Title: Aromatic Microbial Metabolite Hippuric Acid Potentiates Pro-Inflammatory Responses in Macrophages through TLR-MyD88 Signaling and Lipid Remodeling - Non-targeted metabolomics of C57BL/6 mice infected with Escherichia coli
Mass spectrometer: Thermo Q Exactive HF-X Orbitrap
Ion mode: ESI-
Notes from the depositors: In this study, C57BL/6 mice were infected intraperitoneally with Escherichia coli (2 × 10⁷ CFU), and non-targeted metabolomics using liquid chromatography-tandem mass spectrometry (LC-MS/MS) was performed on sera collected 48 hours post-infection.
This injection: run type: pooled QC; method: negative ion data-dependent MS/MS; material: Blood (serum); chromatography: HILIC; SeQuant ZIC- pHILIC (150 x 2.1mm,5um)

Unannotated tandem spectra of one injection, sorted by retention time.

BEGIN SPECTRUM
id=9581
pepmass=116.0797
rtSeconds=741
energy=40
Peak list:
59.5476 (14)
99.9256 (100)
107.4477 (14)
110.7209 (14)
END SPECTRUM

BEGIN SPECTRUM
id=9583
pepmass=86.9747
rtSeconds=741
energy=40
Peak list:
78.9590 (100)
END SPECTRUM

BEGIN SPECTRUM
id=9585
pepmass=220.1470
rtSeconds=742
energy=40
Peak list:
55.0362 (1)
55.0389 (1)
55.0443 (1)
55.0469 (1)
148.0529 (6)
205.1235 (28)
220.1471 (100)
END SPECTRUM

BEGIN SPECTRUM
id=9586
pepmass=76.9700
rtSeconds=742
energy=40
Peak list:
59.9671 (3)
59.9851 (1)
76.9700 (100)
END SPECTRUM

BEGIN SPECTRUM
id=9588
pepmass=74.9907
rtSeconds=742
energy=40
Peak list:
52.2747 (3)
59.9671 (100)
73.0295 (6)
74.9907 (76)
74.9941 (45)
END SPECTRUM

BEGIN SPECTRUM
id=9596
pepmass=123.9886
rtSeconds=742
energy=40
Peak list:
78.9587 (100)
86.3210 (52)
END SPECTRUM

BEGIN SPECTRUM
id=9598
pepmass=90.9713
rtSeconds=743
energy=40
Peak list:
59.9671 (6)
74.9907 (100)
END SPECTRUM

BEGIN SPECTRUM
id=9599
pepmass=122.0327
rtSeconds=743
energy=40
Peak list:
68.9340 (33)
94.0299 (100)
107.9121 (37)
END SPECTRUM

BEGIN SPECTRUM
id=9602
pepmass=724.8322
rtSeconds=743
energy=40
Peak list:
78.9588 (8)
116.0959 (8)
156.9460 (61)
174.9567 (85)
197.9127 (7)
258.8822 (15)
276.8923 (14)
296.8999 (7)
336.8701 (18)
354.8789 (19)
372.8912 (100)
606.3248 (7)
END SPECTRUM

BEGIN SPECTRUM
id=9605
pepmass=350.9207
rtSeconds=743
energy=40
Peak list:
78.9590 (20)
156.9461 (77)
174.9567 (100)
END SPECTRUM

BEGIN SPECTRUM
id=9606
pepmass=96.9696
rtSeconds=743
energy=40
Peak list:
78.9590 (100)
78.9669 (28)
96.9695 (13)
END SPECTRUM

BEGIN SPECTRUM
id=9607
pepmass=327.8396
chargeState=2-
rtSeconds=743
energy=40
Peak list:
50.3483 (4)
51.6684 (4)
78.9590 (19)
122.6865 (5)
229.9016 (6)
288.8469 (60)
289.3414 (6)
304.2610 (6)
316.8225 (7)
318.3386 (6)
318.8356 (11)
327.8399 (100)
338.8575 (12)
END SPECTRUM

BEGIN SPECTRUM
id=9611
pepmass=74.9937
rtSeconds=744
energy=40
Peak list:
59.9671 (100)
73.0294 (4)
74.9899 (86)
74.9942 (39)
END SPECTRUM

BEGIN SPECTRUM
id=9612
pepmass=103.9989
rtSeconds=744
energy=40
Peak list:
50.9744 (63)
56.1196 (53)
60.0091 (100)
70.9939 (56)
81.2395 (56)
85.2967 (62)
END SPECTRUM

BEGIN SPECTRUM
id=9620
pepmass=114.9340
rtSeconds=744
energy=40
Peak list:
57.2276 (8)
62.4717 (8)
69.3407 (8)
74.3398 (8)
84.6324 (8)
97.9311 (30)
114.9340 (100)
END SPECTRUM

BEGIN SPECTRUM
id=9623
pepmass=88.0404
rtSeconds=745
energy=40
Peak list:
78.9591 (55)
80.9634 (89)
88.0403 (100)
END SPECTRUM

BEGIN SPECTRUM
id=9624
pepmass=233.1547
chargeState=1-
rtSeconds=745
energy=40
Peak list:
51.6373 (2)
78.9589 (12)
80.6266 (2)
144.2555 (2)
233.1548 (100)
END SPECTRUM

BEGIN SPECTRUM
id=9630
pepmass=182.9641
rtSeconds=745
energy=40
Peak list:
57.0342 (37)
90.9238 (100)
123.0088 (46)
153.0074 (60)
END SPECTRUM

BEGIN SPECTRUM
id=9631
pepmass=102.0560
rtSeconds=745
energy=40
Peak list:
52.9859 (45)
86.2555 (48)
102.0563 (100)
END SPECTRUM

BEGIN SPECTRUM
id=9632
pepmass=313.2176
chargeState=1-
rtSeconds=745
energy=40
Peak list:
55.9138 (58)
56.9607 (74)
78.9586 (77)
134.0225 (65)
276.8877 (100)
END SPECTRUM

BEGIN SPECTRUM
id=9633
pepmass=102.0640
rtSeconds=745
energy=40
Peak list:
50.9961 (59)
59.9941 (53)
84.1150 (49)
102.0640 (100)
END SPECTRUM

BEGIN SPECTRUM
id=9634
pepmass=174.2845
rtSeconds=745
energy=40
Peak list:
78.9590 (36)
156.9460 (100)
END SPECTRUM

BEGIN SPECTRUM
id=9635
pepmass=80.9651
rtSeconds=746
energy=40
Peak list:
78.9590 (43)
80.9653 (100)
END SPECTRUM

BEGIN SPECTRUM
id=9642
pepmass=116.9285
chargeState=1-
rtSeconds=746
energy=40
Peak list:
50.3484 (6)
53.9864 (6)
77.0730 (8)
100.9259 (100)
END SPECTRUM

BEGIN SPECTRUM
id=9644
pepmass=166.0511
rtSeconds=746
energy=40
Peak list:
79.9574 (53)
80.9651 (3)
136.0533 (6)
150.0097 (5)
166.0540 (100)
END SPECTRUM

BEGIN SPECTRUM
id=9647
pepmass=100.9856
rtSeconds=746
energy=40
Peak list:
80.4908 (75)
85.5972 (100)
END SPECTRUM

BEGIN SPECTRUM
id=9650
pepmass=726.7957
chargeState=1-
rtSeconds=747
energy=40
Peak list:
78.9593 (6)
156.9464 (9)
276.8908 (10)
278.8691 (26)
338.8617 (4)
356.8568 (43)
374.8672 (100)
550.8317 (21)
END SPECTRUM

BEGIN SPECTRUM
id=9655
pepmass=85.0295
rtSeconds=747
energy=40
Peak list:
54.3936 (22)
61.2066 (23)
62.1183 (26)
70.0037 (24)
85.0294 (100)
END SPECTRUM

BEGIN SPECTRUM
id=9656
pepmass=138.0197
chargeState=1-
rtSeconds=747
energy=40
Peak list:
73.7023 (30)
75.8643 (30)
109.0249 (100)
END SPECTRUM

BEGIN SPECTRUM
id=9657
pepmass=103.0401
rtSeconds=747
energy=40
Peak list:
61.4981 (90)
67.4556 (98)
82.0912 (100)
END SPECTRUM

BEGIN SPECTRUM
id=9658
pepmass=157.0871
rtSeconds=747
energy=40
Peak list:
78.9591 (100)
END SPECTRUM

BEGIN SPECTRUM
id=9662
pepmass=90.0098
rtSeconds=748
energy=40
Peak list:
90.0098 (100)
END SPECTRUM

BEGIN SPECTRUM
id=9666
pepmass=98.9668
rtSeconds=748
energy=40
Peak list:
57.0342 (100)
62.5908 (85)
87.8877 (82)
94.5033 (69)
END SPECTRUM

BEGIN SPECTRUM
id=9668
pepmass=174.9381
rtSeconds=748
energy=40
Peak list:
78.9591 (42)
156.9462 (100)
END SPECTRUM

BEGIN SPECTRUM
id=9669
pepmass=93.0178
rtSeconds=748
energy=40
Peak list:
65.0397 (100)
73.0115 (35)
74.9908 (80)
76.9877 (52)
END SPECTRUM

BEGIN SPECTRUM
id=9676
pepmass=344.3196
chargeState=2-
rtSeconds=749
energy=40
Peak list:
78.9591 (23)
81.4332 (15)
110.5009 (15)
198.1424 (13)
218.0640 (13)
298.8394 (39)
304.0515 (12)
335.3153 (100)
344.3187 (37)
371.7946 (13)
END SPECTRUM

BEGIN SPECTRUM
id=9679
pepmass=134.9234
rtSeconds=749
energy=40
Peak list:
93.0345 (100)
107.0498 (68)
END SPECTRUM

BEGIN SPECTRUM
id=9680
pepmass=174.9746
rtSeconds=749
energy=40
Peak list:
78.9591 (42)
156.9462 (100)
END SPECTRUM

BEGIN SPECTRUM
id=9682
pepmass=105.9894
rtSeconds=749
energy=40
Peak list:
59.9963 (100)
78.9592 (16)
105.9892 (14)
END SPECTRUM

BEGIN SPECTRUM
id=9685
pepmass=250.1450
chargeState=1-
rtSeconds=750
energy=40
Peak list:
78.9590 (18)
94.1326 (2)
178.0507 (9)
179.0578 (3)
216.8510 (9)
217.8511 (2)
218.1193 (5)
228.0788 (2)
228.1012 (3)
231.8737 (12)
232.8722 (4)
234.1123 (3)
244.8568 (2)
250.1451 (100)
END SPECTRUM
